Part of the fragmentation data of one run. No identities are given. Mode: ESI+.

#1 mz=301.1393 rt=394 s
strong (>30%): 301.139
medium (5-30%): 76.891 195.119 245.072
weak (<5%): 105.068 123.083 142.019 145.004 147.116 160.083 171.001 197.056 198.910 214.168 220.934 221.154 230.965 231.032 233.153 238.989 240.067 243.111 254.901 258.188 260.200 261.228 269.110 270.146 273.740 276.027 298.163 299.095 299.145

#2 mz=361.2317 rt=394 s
strong (>30%): 361.234
medium (5-30%): 359.218
weak (<5%): 147.075 158.969 169.089 193.160 203.183 219.083 229.088 240.925 249.144 269.078 274.172 281.123 285.142 289.192 290.148 292.928 300.918 345.239 358.315

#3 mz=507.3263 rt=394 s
strong (>30%): 507.329
medium (5-30%): 151.075 155.070 159.113 170.996 174.089 183.024 190.090 216.924 217.067 277.080 279.174 295.228 336.669 381.190 387.231 421.192 421.231 431.218 454.288
weak (<5%): 117.070 186.080 188.063 259.113 262.146 301.008 304.892 323.142 351.234 354.130 359.182 380.209 382.190 392.260 410.950 502.543

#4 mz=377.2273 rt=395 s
strong (>30%): 279.158 375.215 375.251 377.229
medium (5-30%): 106.933 145.099 249.150 253.144 261.084 261.150 280.157 281.165 285.149 301.139 302.158 306.998 341.253
weak (<5%): 140.982 166.138 179.064 195.225 221.161 227.128 250.140 251.146 263.124 267.022 278.146 299.150 306.131 308.231 314.199 334.871 347.213 348.063 361.169

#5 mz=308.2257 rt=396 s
strong (>30%): 308.226
medium (5-30%): 92.059 106.072 117.066 121.064 137.066 147.118 158.900 159.116 160.084 180.035 206.110 217.197 221.109 238.205 247.106 256.180 261.081 267.181 270.150 275.197 276.201 276.977 286.936 291.159 291.268 302.876 304.197 305.184 306.134 306.176 306.204 306.248

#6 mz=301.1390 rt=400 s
strong (>30%): 301.143
medium (5-30%): 111.116 119.084 123.114 143.110 148.125 151.149 165.099 170.040 171.100 180.069 186.936 189.103 191.082 200.926 205.080 213.197 216.918 217.202 230.113 230.917 234.128 241.065 245.075 258.281 259.289 261.180 264.106 265.197 273.195 279.101 286.207 286.956
weak (<5%): 140.109 293.207

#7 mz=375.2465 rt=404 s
strong (>30%): 375.250
medium (5-30%): 109.061 158.980 160.976 185.047 195.089 222.161 231.135 255.222 255.945 257.181 259.171 261.135 277.140 297.241 298.706 299.908 301.136 307.223 309.003 310.127 315.185 321.120 333.212 351.958 353.233 354.258 355.057 355.153 356.158 357.032 359.907 360.225 362.245 373.190 373.235

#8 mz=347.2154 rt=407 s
strong (>30%): 345.203 347.218
medium (5-30%): 167.104 169.966 190.002 209.147 220.027 257.121 267.233 287.989 290.226 296.200 341.363
weak (<5%): 123.076 156.139 170.965 179.896 235.140 242.166 254.098 270.317 271.322 287.216 292.918 331.271 333.190 343.190 344.304

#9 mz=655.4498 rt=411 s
strong (>30%): 331.223 347.218 348.222
medium (5-30%): 332.227 345.205 346.201 349.224 359.220 653.423
weak (<5%): 165.093 230.957 265.097 271.332 303.074 305.160 327.221 331.163 333.126 333.237 335.205 348.758 349.134 357.190 372.150 372.251 377.198 383.309 388.259 439.208 443.271 496.264 548.511 590.550 623.396 626.272 652.364

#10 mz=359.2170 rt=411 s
strong (>30%): 359.220
weak (<5%): 140.116 143.082 167.107 170.128 178.114 205.120 210.945 213.083 220.932 223.055 254.295 262.162 266.954 272.166 284.692 287.031 290.172 316.890 320.254 328.268 333.256 336.417 339.351 343.242 355.927 357.200 357.237 357.284

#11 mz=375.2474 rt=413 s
strong (>30%): 373.233 375.251
medium (5-30%): 150.037 170.149 174.126 182.110 186.923 197.101 208.969 233.106 246.128 257.031 277.173 277.222 278.181 279.154 291.190 292.758 295.139 315.167 324.080 328.023 330.927 335.221 372.207 372.994
weak (<5%): 355.145

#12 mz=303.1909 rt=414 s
strong (>30%): 301.143 303.193
medium (5-30%): 119.092 163.117 183.141 224.147 238.971 251.197 255.184 266.018 301.178
weak (<5%): 46.953 109.101 111.122 121.106 132.081 145.108 149.093 152.105 155.109 161.148 165.123 185.006 188.103 189.120 199.104 207.100 213.182 223.165 239.907 261.148 261.177 266.213 267.071 271.122 281.200

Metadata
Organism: Cyanobacteria
Mass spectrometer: maXis
Preparation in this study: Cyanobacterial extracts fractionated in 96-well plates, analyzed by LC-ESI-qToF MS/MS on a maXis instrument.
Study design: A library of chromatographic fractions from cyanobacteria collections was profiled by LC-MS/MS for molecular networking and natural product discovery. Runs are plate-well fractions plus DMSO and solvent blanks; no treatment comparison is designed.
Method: LC-ESI-qToF MS/MS, maXis
Title: Cyanobacteria
Repository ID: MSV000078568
